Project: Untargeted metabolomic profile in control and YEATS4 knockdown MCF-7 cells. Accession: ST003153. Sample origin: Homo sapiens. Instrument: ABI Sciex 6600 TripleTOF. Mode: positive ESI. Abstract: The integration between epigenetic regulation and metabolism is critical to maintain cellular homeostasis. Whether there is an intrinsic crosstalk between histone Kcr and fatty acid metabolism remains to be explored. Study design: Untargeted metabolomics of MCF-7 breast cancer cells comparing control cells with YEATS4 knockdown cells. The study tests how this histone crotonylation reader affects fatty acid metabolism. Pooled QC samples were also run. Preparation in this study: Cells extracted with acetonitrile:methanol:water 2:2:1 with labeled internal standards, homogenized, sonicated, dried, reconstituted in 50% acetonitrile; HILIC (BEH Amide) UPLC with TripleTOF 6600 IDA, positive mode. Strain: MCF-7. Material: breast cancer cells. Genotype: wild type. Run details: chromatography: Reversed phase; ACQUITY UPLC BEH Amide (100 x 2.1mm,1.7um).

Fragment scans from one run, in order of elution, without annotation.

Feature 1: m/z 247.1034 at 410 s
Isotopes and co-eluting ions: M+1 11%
{"peak_list": [[56.0514,19],[84.0484,64],[94.0437,19],[112.0401,37],[119.0410,28],[121.0551,19],[136.0673,1000],[148.0683,187],[149.0790,37],[174.0865,28],[176.0688,19],[177.0698,19],[190.0845,28],[202.0756,19],[212.0652,19],[219.1056,19],[224.8257,19],[225.2453,19],[229.0982,19],[230.0842,19]]}

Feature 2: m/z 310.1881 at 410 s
{"peak_list": [[60.9926,27],[70.0668,1000],[76.0231,99],[77.0251,20],[78.0187,322],[84.0458,160],[97.0341,27],[98.0640,195],[116.0743,203],[118.0144,84],[126.0585,183],[130.0533,100],[136.0656,63],[144.0347,34],[146.0165,27],[162.0258,27],[164.0230,129],[167.1243,48],[181.0509,34],[195.1223,41],[213.1328,613],[235.0586,34]]}

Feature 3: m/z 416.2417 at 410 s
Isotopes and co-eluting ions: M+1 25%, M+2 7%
{"peak_list": [[70.0656,364],[78.0199,37],[101.0649,37],[112.0862,37],[115.0907,37],[116.0743,74],[126.0553,37],[130.0533,37],[144.0397,37],[158.0912,37],[164.0248,37],[175.1246,111],[180.0727,37],[213.1328,139],[244.1711,37],[255.1535,188],[272.1774,55],[310.2289,37],[312.1775,74],[381.2164,55],[399.2187,92],[416.2416,1000]]}

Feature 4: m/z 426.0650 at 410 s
{"peak_list": [[97.0300,98],[136.0656,1000],[250.1053,10],[416.2416,13]]}

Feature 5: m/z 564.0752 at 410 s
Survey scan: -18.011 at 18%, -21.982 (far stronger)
{"peak_list": [[71.9247,43],[97.0369,43],[119.0135,43],[136.0656,1000],[154.0793,43],[200.9465,172],[204.0924,43],[214.0427,43],[216.9909,215],[218.9080,43],[232.1031,43],[235.0133,43],[239.9033,43],[250.1008,279],[254.0771,86],[258.0689,43],[291.7664,43],[296.9649,361],[314.9723,375],[392.0486,86],[432.0206,86],[450.0348,795]]}

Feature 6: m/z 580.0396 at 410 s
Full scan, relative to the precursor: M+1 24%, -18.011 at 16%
{"peak_list": [[56.9801,54],[86.0925,54],[97.0355,54],[136.0640,217],[175.0112,54],[178.0773,109],[179.0501,54],[216.9040,109],[232.9625,109],[234.9185,54],[250.0853,54],[250.9862,54],[312.9378,217],[330.9429,163],[348.0843,109],[351.9493,109],[368.0271,109],[386.0445,163],[408.0533,272],[447.9771,109],[450.0319,109],[466.0021,1000]]}

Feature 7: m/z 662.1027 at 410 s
{"peak_list": [[88.0042,333],[122.8710,333],[123.0627,667],[124.0562,333],[126.1168,333],[128.0672,333],[129.1030,333],[136.0738,333],[227.9680,333],[250.0875,333],[257.1463,333],[260.9464,333],[270.0069,333],[311.1900,333],[318.7196,333],[324.7696,333],[330.9506,333],[337.2002,333],[344.1259,333],[426.0386,1000],[466.0172,667],[487.9834,667]]}

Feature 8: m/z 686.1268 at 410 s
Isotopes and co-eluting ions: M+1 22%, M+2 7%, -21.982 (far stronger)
{"peak_list": [[97.0314,12],[136.0656,257],[232.0902,207],[250.1008,53],[254.0726,11],[296.9625,32],[314.9773,38],[348.0869,32],[392.9925,21],[410.0372,15],[428.0570,1000],[444.1155,29],[450.0378,286],[524.0777,692],[542.0923,405],[546.0555,61],[564.0735,204],[664.1455,39]]}

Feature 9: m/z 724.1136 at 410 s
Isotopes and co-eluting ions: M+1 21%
{"peak_list": [[136.0673,194],[184.0834,33],[189.9082,33],[216.9992,33],[218.0252,33],[218.7749,33],[225.0512,33],[232.0945,100],[250.1008,553],[296.9722,167],[314.9748,100],[316.1456,67],[392.9897,100],[411.0196,67],[450.0348,604],[488.0268,337],[528.0328,67],[546.0555,258],[564.0735,981],[584.0437,256],[602.0521,1000],[724.1144,134]]}

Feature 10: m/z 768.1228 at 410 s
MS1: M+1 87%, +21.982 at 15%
{"peak_list": [[72.0785,50],[97.0314,74],[123.0596,50],[136.0673,197],[232.0924,50],[250.1008,50],[261.1371,207],[332.1636,50],[341.1161,74],[354.0749,50],[399.1176,50],[410.0400,50],[428.0570,99],[452.0674,50],[531.0209,50],[532.0383,791],[548.0705,50],[558.2642,99],[602.0797,74],[628.0726,573],[646.0707,1000],[768.1254,265]]}

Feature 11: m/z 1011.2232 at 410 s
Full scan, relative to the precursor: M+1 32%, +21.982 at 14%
{"peak_list": [[524.0745,22],[542.0891,69],[646.0707,11],[664.1419,1000],[1011.2225,18]]}

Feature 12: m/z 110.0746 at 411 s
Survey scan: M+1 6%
{"peak_list": [[40.0198,41],[41.0398,48],[41.9423,41],[42.9550,41],[45.0656,48],[47.9501,41],[49.9917,41],[51.9937,41],[54.0381,48],[56.0504,655],[62.0287,41],[64.8923,41],[66.0385,144],[67.0496,48],[69.0482,144],[72.9918,96],[79.0536,48],[81.0466,191],[82.0543,304],[83.0630,1000],[93.0461,144],[110.0748,48]]}

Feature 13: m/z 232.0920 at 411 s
{"peak_list": [[57.0353,71],[62.9641,107],[66.9898,71],[68.0534,71],[69.0331,107],[70.0680,294],[80.9732,241],[85.0291,71],[97.0314,226],[98.9875,1000],[115.0908,71],[121.0536,71],[136.0624,620],[148.0735,107],[149.0756,142],[156.0744,71],[173.0830,142],[186.0852,178],[187.0719,107],[204.0904,504],[214.0818,461],[232.0924,220]]}

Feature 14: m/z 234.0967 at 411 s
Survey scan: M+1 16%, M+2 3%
{"peak_list": [[41.0380,15],[45.0345,11],[56.0504,122],[57.0342,15],[78.0373,44],[80.0527,99],[83.0387,18],[84.0458,118],[106.0327,24],[111.0501,15],[112.0416,19],[123.0580,1000],[155.0788,28],[173.0811,19]]}

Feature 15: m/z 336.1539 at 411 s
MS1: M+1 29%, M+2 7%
{"peak_list": [[56.0493,20],[70.0291,20],[74.0256,20],[80.0489,30],[81.0365,20],[84.0445,601],[87.0549,106],[88.0424,30],[96.0454,20],[98.9847,40],[111.0575,30],[116.0380,40],[123.0580,176],[125.0742,30],[126.0585,1000],[133.0676,378],[138.0581,142],[144.0684,40],[181.0679,40],[186.0852,30],[198.0978,30],[204.0944,61]]}

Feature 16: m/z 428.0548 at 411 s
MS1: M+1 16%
{"peak_list": [[69.0296,10],[74.0256,10],[84.0484,20],[97.0314,88],[98.0348,20],[113.0479,10],[119.0426,10],[123.0596,20],[126.0616,30],[136.0640,1000],[136.9276,10],[137.0691,30],[138.0565,10],[151.1418,10],[175.1228,20],[178.0811,20],[232.0903,20],[250.0964,30],[330.0743,20],[348.0764,138],[411.2504,20],[428.0541,20]]}

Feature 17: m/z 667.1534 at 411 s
{"peak_list": [[97.0327,55],[136.0656,1000],[137.0675,224],[232.0903,205],[233.0933,173],[234.0986,55],[235.0974,55],[348.0817,98],[350.0877,68],[428.0541,887],[429.0549,457],[430.0569,851],[431.0572,446],[447.1060,68],[524.0810,83],[525.0756,145],[526.0808,291],[527.0838,648],[543.0908,55],[544.0901,211],[545.1003,322],[667.1587,126]]}

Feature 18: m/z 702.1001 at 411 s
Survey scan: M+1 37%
{"peak_list": [[97.0300,64],[136.0656,129],[137.0724,64],[216.9081,64],[233.0998,64],[250.1008,246],[270.0439,96],[312.9403,129],[330.9506,250],[368.0379,64],[408.9594,96],[428.0570,96],[429.0695,96],[430.0540,224],[431.0630,129],[444.9986,64],[466.0142,1000],[526.0840,96],[527.0902,129],[545.1036,129],[562.0394,476],[580.0463,858]]}

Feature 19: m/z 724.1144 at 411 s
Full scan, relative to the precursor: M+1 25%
{"peak_list": [[75.9202,38],[97.0300,38],[136.0640,227],[193.8718,38],[217.9256,38],[225.1145,38],[232.0924,76],[250.1053,224],[252.3015,38],[292.2899,38],[312.9378,38],[325.2130,38],[344.7936,38],[385.3187,38],[466.0081,231],[488.0237,328],[562.0194,76],[564.0803,76],[580.0531,76],[584.0472,481],[602.0556,1000],[651.3719,76]]}

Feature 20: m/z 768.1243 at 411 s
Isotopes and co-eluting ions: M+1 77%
{"peak_list": [[97.0272,39],[136.0640,354],[159.0610,39],[173.1422,19],[232.1052,19],[248.1422,19],[250.1075,39],[261.1394,233],[332.1534,39],[354.0855,58],[428.0629,97],[452.0585,39],[488.0082,39],[514.0305,39],[532.0352,395],[548.0903,97],[584.0403,39],[602.0384,58],[628.0480,450],[645.0709,39],[646.0635,1000],[768.1176,343]]}

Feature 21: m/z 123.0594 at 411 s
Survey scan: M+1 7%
{"peak_list": [[42.0343,24],[51.0244,15],[52.0221,23],[53.0406,83],[68.0511,11],[78.0373,414],[79.0436,19],[80.0514,1000],[96.0468,37],[105.0495,15],[106.0327,44],[123.0611,183]]}

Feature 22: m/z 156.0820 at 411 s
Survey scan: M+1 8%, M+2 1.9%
{"peak_list": [[56.0514,96],[66.0351,24],[68.0511,42],[80.0502,14],[81.0478,91],[82.0555,176],[83.0618,663],[93.0474,422],[95.0632,110],[110.0748,1000]]}

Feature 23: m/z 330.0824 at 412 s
{"peak_list": [[56.0535,156],[67.0393,52],[68.0545,52],[69.0296,52],[70.0621,52],[81.0504,156],[82.0555,260],[83.0618,807],[91.0546,52],[93.0474,631],[95.0673,104],[110.0733,1000],[136.0656,156],[152.0346,156],[201.0361,208],[204.0884,104],[232.0903,104],[256.0410,104],[279.0695,104],[285.0717,156],[312.0708,104],[313.0572,104]]}

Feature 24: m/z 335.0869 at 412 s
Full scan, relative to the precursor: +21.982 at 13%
{"peak_list": [[57.0363,25],[62.9653,12],[69.0342,19],[75.0472,25],[80.0502,12],[81.0365,135],[85.0304,53],[97.0341,19],[98.9875,1000],[101.0239,12],[109.0333,187],[123.0596,116],[127.0418,48],[136.0689,12],[145.0586,25],[155.0158,12],[163.0669,31],[164.9982,12],[173.0331,115],[261.0463,66]]}

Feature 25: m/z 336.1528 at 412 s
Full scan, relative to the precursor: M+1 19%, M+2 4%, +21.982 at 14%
{"peak_list": [[70.0303,30],[74.0256,37],[84.0471,538],[87.0562,105],[88.0398,30],[98.0627,22],[98.9875,172],[110.0350,37],[111.0560,22],[116.0395,30],[123.0611,30],[124.0625,22],[125.0773,22],[126.0585,1000],[133.0660,270],[138.0598,222],[144.0684,22],[157.0609,22],[167.0898,30],[168.0759,22],[181.0698,22],[204.0964,55]]}

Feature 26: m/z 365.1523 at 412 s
{"peak_list": [[53.0662,200],[56.0493,200],[70.0668,200],[76.0194,200],[84.0432,600],[85.0304,200],[87.0470,200],[97.0327,400],[102.0563,400],[114.0618,400],[123.0596,600],[126.0600,1000],[130.0517,400],[132.0708,600],[133.0627,400],[136.0656,400],[137.0658,600],[140.0784,400],[160.0623,400],[186.0852,400],[198.0880,400],[216.0975,1000]]}

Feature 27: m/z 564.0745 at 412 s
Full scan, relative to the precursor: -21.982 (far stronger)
{"peak_list": [[60.9816,16],[123.0580,33],[136.0656,103],[177.1184,33],[200.9365,277],[217.0013,49],[222.0988,33],[232.0903,66],[250.1031,311],[296.9649,377],[314.9773,203],[348.0895,33],[370.0654,33],[379.0518,33],[392.0598,33],[392.9926,82],[410.9997,49],[428.0658,49],[429.0113,33],[444.1037,49],[450.0408,1000],[546.0786,33]]}

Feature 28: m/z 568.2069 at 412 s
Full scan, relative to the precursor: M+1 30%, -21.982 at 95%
{"peak_list": [[70.0503,17],[97.0314,17],[136.0296,17],[177.0417,50],[179.0388,17],[184.7896,17],[194.1752,17],[203.0598,33],[231.0573,33],[233.0483,33],[243.0546,33],[258.0644,33],[293.0136,33],[336.0657,33],[364.0772,33],[421.1042,50],[439.1126,66],[450.0378,33],[475.1173,33],[493.1349,50],[550.1519,50],[568.2100,1000]]}

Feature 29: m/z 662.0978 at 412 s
{"peak_list": [[86.0951,201],[123.0565,201],[129.9876,201],[133.0060,201],[136.0640,201],[171.8298,201],[177.0343,201],[186.0833,201],[306.0769,201],[328.0603,201],[334.8507,201],[344.1676,201],[356.9739,201],[415.0010,201],[421.1013,201],[426.0647,201],[447.0317,201],[500.2510,201],[522.0688,201],[529.2219,201],[557.6003,402],[568.2067,1000]]}

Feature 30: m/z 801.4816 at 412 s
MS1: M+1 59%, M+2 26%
{"peak_list": [[93.9920,15],[136.0312,15],[226.9464,15],[227.9277,15],[250.1898,15],[311.9070,15],[313.1268,15],[314.1522,30],[317.1760,15],[348.0817,15],[425.3369,15],[434.9525,15],[527.3226,15],[535.4150,15],[634.8568,15],[654.3416,15],[662.3178,15],[777.3765,15],[783.4579,30],[794.1465,15],[798.0841,15],[801.4743,1000]]}

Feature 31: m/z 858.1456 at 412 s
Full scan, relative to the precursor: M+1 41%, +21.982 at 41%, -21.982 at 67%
{"peak_list": [[194.2321,22],[194.8691,22],[232.0924,22],[250.1053,22],[273.9540,22],[296.0671,22],[314.9698,22],[348.0921,22],[450.0468,43],[491.9403,22],[501.7326,22],[546.0588,117],[557.8558,22],[564.0736,1000],[565.0754,22],[580.4627,22],[664.1564,43],[686.1387,282],[718.0649,43],[736.0951,65],[801.4703,304],[858.1475,43]]}

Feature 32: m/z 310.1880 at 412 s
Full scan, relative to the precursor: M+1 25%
{"peak_list": [[58.9963,40],[60.9948,40],[70.0668,1000],[76.0243,186],[77.0275,30],[78.0199,343],[84.0445,148],[97.0328,51],[98.0627,148],[116.0744,232],[118.0144,110],[126.0585,217],[130.0549,137],[144.0330,50],[146.0132,87],[152.0745,40],[162.0330,30],[164.0212,120],[167.1243,51],[172.0307,40],[180.0727,40],[213.1308,784]]}

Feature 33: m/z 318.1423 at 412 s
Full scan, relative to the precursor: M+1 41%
{"peak_list": [[46.0664,400],[54.0443,200],[55.9484,200],[60.9904,200],[70.0668,1000],[71.0501,200],[76.0268,200],[78.0199,400],[88.0424,200],[95.0618,200],[96.0331,200],[97.0328,200],[98.0627,400],[104.1096,200],[106.0414,200],[119.0886,400],[146.0132,400],[148.0923,400],[157.1050,400],[213.1287,600],[226.0792,400],[231.1214,400]]}

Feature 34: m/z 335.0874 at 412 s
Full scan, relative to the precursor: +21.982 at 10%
{"peak_list": [[57.0321,16],[75.0484,13],[81.0339,131],[85.0278,25],[98.9875,1000],[109.0304,212],[123.0580,38],[127.0466,33],[136.0656,16],[163.0633,37],[173.0238,93],[261.0440,57]]}

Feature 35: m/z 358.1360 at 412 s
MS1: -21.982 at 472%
{"peak_list": [[44.0506,57],[46.0636,57],[57.0364,57],[81.0352,57],[85.0317,57],[97.0286,57],[98.9861,1000],[109.0318,228],[110.0777,114],[123.0580,856],[138.0185,114],[143.0329,373],[163.0633,114],[173.0312,114],[177.0025,114],[225.0913,171],[238.0891,114],[243.1050,568],[261.0554,114],[313.1169,228],[341.1161,114],[358.1325,566]]}

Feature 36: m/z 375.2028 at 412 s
{"peak_list": [[46.0645,69],[56.0525,69],[70.0621,138],[72.0463,138],[76.0464,138],[84.0844,777],[100.0418,207],[102.0577,747],[129.1046,1000],[130.0918,769],[136.0656,138],[147.1174,833],[158.0965,138],[195.1223,138],[201.1318,138],[203.1599,138],[225.0956,138],[240.1537,138],[258.1592,345],[333.1941,138],[358.1299,138],[375.1982,611]]}

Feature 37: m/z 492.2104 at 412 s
{"peak_list": [[57.0353,89],[61.0310,179],[68.0232,89],[73.0278,447],[85.0369,268],[97.0300,268],[102.0606,89],[115.0380,357],[129.1062,89],[130.0854,89],[133.0530,1000],[133.8925,89],[136.0739,179],[145.0518,357],[147.1208,89],[156.0797,89],[161.9096,89],[163.0669,268],[241.0780,268],[259.0949,179],[288.1361,179],[295.1296,179]]}

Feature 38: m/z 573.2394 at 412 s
{"peak_list": [[69.0319,126],[81.0441,126],[86.0977,251],[115.0425,126],[127.0529,126],[129.1062,126],[130.0565,251],[133.0482,126],[136.0493,126],[137.0625,126],[145.0468,126],[146.0539,126],[147.0833,503],[185.1719,251],[191.0487,126],[207.0808,126],[208.0628,251],[222.0256,126],[225.0998,251],[273.1149,1000],[291.1306,629],[555.2333,251]]}

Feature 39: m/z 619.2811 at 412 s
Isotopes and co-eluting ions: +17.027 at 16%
{"peak_list": [[44.0636,157],[60.0404,157],[106.0530,157],[201.0860,157],[223.0340,157],[257.0292,157],[257.8229,157],[262.0918,157],[271.7765,157],[273.1033,157],[279.0672,157],[285.1595,157],[304.1523,157],[310.1819,157],[316.1257,629],[341.1499,157],[354.0326,157],[373.2082,157],[387.1554,1000],[387.8636,157],[473.2261,315],[486.2465,315]]}

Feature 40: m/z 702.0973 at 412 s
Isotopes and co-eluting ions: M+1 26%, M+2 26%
{"peak_list": [[136.0493,34],[169.1471,34],[181.8176,34],[191.8285,34],[207.1192,34],[214.9483,34],[232.1031,34],[250.1031,170],[270.0485,68],[275.3258,34],[293.9911,34],[312.9478,102],[330.9456,278],[346.1336,68],[387.1609,68],[408.9651,68],[426.9906,68],[445.0016,68],[466.0112,691],[562.0394,429],[580.0464,1000],[664.5006,68]]}

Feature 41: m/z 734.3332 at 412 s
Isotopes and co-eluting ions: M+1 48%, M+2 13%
{"peak_list": [[82.8979,19],[84.0793,19],[86.0964,38],[92.0335,19],[120.9299,19],[129.1046,56],[184.1178,19],[193.8249,19],[226.1257,56],[244.1448,19],[244.8150,19],[250.1142,19],[271.0009,19],[308.1013,19],[312.9553,19],[315.1769,19],[335.8828,19],[373.1974,75],[466.0173,75],[580.0497,75],[585.2910,38],[734.3384,1000]]}

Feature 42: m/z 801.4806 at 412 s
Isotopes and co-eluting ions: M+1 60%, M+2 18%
{"peak_list": [[54.0133,6],[84.0780,6],[84.9410,6],[85.9647,6],[111.0456,6],[129.1142,6],[161.8935,6],[186.0891,6],[192.7678,6],[200.8728,6],[226.1362,6],[326.1337,6],[328.7887,6],[347.1567,6],[379.4487,6],[410.2650,6],[413.7080,6],[465.3440,6],[555.3394,12],[734.3308,63],[799.0254,12],[801.4824,1000]]}

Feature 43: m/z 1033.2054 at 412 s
{"peak_list": [[157.1120,39],[201.0501,39],[306.1728,39],[317.1510,39],[323.0194,39],[348.0922,118],[365.2285,39],[398.1047,39],[442.8164,39],[447.3824,39],[448.1467,39],[450.0468,39],[457.9612,39],[546.0490,118],[564.0737,959],[686.1314,1000],[799.0493,79],[801.4863,696],[893.1369,118],[911.1483,259],[915.1616,79],[1033.2079,227]]}

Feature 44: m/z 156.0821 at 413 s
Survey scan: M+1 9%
{"peak_list": [[56.0514,95],[66.0339,32],[68.0511,35],[81.0479,96],[82.0555,186],[83.0631,750],[93.0474,371],[95.0632,94],[110.0748,1000]]}

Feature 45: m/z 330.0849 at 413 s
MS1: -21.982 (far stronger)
{"peak_list": [[56.0514,97],[68.0511,97],[70.0691,65],[81.0479,130],[82.0530,162],[83.0631,1000],[86.0886,32],[93.0501,299],[95.0632,231],[98.9903,65],[110.0748,704],[139.0623,65],[170.1190,65],[201.0342,97],[255.0525,97],[259.1945,65],[273.0592,65],[278.0844,65],[285.0670,130],[312.0857,97],[313.0547,130],[330.0845,130]]}

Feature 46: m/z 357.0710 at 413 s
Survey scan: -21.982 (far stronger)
{"peak_list": [[59.0600,126],[60.0850,126],[72.9678,126],[74.0631,126],[84.0819,126],[86.0990,126],[97.0341,126],[111.0427,126],[116.0683,126],[126.0885,126],[138.1209,126],[173.1422,126],[176.9950,1000],[184.0739,253],[185.0495,253],[195.0104,380],[203.0157,126],[206.9190,126],[209.1284,126],[265.0190,955],[283.0395,253],[357.0695,632]]}

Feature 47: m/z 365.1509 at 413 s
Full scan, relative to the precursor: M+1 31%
{"peak_list": [[76.0243,58],[80.0967,58],[87.0444,116],[88.0411,116],[102.0577,174],[114.0588,116],[116.0395,58],[123.0611,116],[124.0406,58],[126.0553,116],[130.0517,232],[132.0612,58],[133.0449,58],[136.0656,174],[137.0724,174],[154.0601,116],[162.0241,116],[172.0694,174],[216.0975,1000],[231.0488,116],[303.6721,116],[347.0703,116]]}

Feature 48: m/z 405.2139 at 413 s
{"peak_list": [[60.0425,70],[84.0832,569],[97.0300,175],[101.1101,70],[102.0606,476],[112.0445,140],[123.0611,70],[129.1078,673],[130.0886,414],[136.0689,70],[147.1156,376],[189.1247,70],[199.0762,175],[240.1493,140],[241.0955,140],[258.1547,535],[276.1753,140],[328.1647,105],[363.2009,105],[369.1982,105],[387.2079,140],[405.2108,1000]]}

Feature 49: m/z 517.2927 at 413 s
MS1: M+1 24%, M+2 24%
{"peak_list": [[97.0286,83],[123.0580,83],[129.1078,125],[136.0607,125],[143.0816,42],[144.0364,42],[147.1174,42],[175.1228,42],[185.1031,83],[193.1055,42],[199.0901,42],[200.1564,42],[204.0945,42],[221.1553,83],[258.1592,83],[262.1510,83],[312.1825,83],[314.1846,208],[320.1514,83],[405.2222,125],[450.0319,125],[517.2889,1000]]}

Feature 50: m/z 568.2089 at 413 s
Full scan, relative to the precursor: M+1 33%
{"peak_list": [[76.0219,30],[152.0624,15],[170.0421,15],[177.0361,45],[184.1273,15],[193.0489,15],[211.0289,15],[213.0159,15],[213.1308,30],[226.0729,15],[231.0424,15],[232.0539,15],[243.0524,30],[243.7365,15],[306.0794,45],[421.1071,60],[439.0891,45],[475.1143,45],[493.1537,30],[517.3049,45],[550.1519,45],[568.2101,1000]]}

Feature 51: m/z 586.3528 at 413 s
{"peak_list": [[70.0503,51],[72.0833,51],[101.0734,51],[134.0470,51],[136.0640,103],[226.1616,103],[230.7882,51],[230.9740,51],[254.7429,51],[272.1380,103],[285.1785,103],[318.9355,51],[325.2434,51],[378.8713,51],[410.9513,51],[421.0956,51],[424.3636,51],[430.0511,51],[439.2069,51],[449.3107,51],[568.2134,328],[586.3488,1000]]}

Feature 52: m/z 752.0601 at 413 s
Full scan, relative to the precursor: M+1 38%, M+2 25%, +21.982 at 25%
{"peak_list": [[68.9584,250],[94.1242,250],[124.8951,250],[136.0476,250],[142.0982,250],[160.0480,500],[259.2895,250],[265.2227,250],[270.0993,250],[301.1110,250],[308.0939,250],[348.0869,500],[368.8904,250],[386.9812,250],[403.3515,250],[447.2338,250],[466.0082,500],[543.9984,500],[562.0261,1000],[580.0193,500],[586.3420,1000],[734.0452,750]]}

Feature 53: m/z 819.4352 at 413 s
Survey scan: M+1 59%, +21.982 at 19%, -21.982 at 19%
{"peak_list": [[112.0431,56],[246.7186,56],[257.3154,56],[282.7606,56],[288.0980,56],[338.0421,56],[399.0952,56],[450.0081,56],[472.0406,56],[525.0692,56],[536.9120,56],[546.0523,56],[578.1592,56],[581.7061,56],[588.8937,56],[615.7676,56],[615.9455,56],[618.4244,56],[628.2136,56],[751.9229,112],[756.4037,112],[819.4261,1000]]}

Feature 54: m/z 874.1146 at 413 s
{"peak_list": [[205.0895,143],[213.8906,72],[235.8284,72],[255.3174,72],[281.8986,72],[329.9467,72],[334.1285,72],[348.7874,72],[381.9879,72],[421.2023,72],[423.4203,72],[432.0265,72],[466.0021,143],[502.9611,143],[562.0261,215],[580.0396,215],[702.1042,143],[734.0566,544],[752.0732,1000],[807.8889,215],[819.4421,143],[864.9291,143]]}

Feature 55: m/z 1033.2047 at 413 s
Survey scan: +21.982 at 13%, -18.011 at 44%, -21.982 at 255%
{"peak_list": [[61.0793,40],[187.0297,40],[221.9753,40],[266.9168,40],[302.7251,40],[306.2392,40],[342.1448,40],[348.0843,120],[350.1351,40],[369.7168,40],[431.5008,80],[431.8103,40],[450.0230,40],[476.2760,40],[564.0703,583],[686.1314,1000],[752.0732,80],[874.4116,160],[893.1579,120],[911.1610,247],[989.0494,80],[1033.2079,379]]}

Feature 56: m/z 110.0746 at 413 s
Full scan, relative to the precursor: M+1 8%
{"peak_list": [[42.0452,67],[42.9624,57],[43.9099,57],[45.0326,67],[48.9145,57],[49.0581,67],[49.9728,57],[54.0340,201],[56.0525,855],[57.9378,57],[64.0191,57],[64.9105,57],[66.0362,335],[67.0186,57],[68.0453,67],[69.0459,134],[77.9976,67],[81.0492,268],[82.0594,201],[83.0631,1000],[93.0475,268],[110.0748,134]]}

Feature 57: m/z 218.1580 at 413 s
{"peak_list": [[44.0506,99],[46.0684,39],[56.0504,20],[57.0343,20],[58.0631,20],[69.0459,20],[74.0293,20],[81.0517,20],[82.0594,20],[84.0819,1000],[85.0292,59],[86.1017,20],[93.0529,20],[98.9848,39],[101.0621,20],[102.0592,20],[110.0630,20],[128.0720,20],[129.1079,39],[130.0902,157],[145.0824,59],[147.1157,20]]}

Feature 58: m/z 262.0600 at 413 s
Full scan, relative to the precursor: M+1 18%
{"peak_list": [[60.0840,68],[70.0668,206],[71.0798,68],[74.0232,68],[82.0683,68],[83.0631,68],[84.0845,170],[85.0305,68],[86.0977,572],[87.0563,68],[88.0398,68],[112.0907,68],[115.0893,68],[130.0550,136],[133.0661,102],[139.0922,68],[147.0816,102],[158.9548,170],[166.9628,68],[175.1266,68],[184.9693,1000],[202.9878,102]]}

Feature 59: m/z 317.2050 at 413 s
{"peak_list": [[46.0655,929],[70.0692,186],[71.0680,186],[75.0546,186],[86.0990,372],[88.0794,186],[95.0646,186],[109.0084,186],[111.0901,186],[115.0878,372],[116.0774,372],[119.0887,186],[140.0834,372],[147.0816,1000],[173.0979,558],[184.9732,558],[197.1102,372],[213.0981,372],[215.1236,372],[230.1248,743],[282.1726,372],[317.2062,558]]}

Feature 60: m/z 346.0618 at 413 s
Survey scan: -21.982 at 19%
{"peak_list": [[53.0478,106],[69.0331,212],[70.0668,212],[84.0458,106],[86.0990,106],[98.9862,1000],[102.0550,212],[112.0506,212],[113.0256,106],[116.0547,106],[123.0597,212],[130.0854,106],[131.0940,106],[135.0627,106],[136.0641,735],[137.0610,106],[137.9905,106],[139.0424,106],[140.0635,106],[193.0490,212],[199.0684,212],[217.0076,212]]}

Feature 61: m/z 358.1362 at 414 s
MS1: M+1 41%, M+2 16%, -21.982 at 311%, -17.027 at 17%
{"peak_list": [[70.0668,124],[89.0091,62],[98.9862,62],[123.0534,1000],[129.1111,62],[135.0480,62],[136.0592,62],[143.0330,529],[155.0509,62],[156.0780,62],[164.0447,62],[165.0849,62],[166.0542,62],[176.9951,62],[182.0660,62],[225.0978,124],[238.0893,247],[243.1052,369],[285.1170,124],[313.1146,185],[341.1163,185],[358.1327,772]]}

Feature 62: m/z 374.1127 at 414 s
{"peak_list": [[47.9005,140],[54.8938,140],[70.0692,280],[73.9555,140],[77.0251,140],[91.0653,140],[97.0245,140],[98.0989,140],[115.0577,140],[116.0774,140],[123.0612,950],[129.1095,280],[136.0641,1000],[137.0708,140],[140.0735,140],[141.0198,140],[148.0770,140],[158.0948,280],[203.1600,280],[245.1209,280],[357.2078,280],[358.1460,280]]}

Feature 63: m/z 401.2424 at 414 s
{"peak_list": [[70.0692,333],[72.0821,667],[84.0471,667],[100.0798,333],[102.0578,667],[115.0531,667],[116.0684,333],[126.0980,333],[129.1095,667],[130.0502,667],[136.0706,333],[141.0816,333],[148.0736,667],[155.1314,333],[157.0698,333],[158.1001,667],[168.0669,667],[225.1674,667],[272.1729,1000],[314.1549,667],[383.0711,667],[383.2114,667]]}
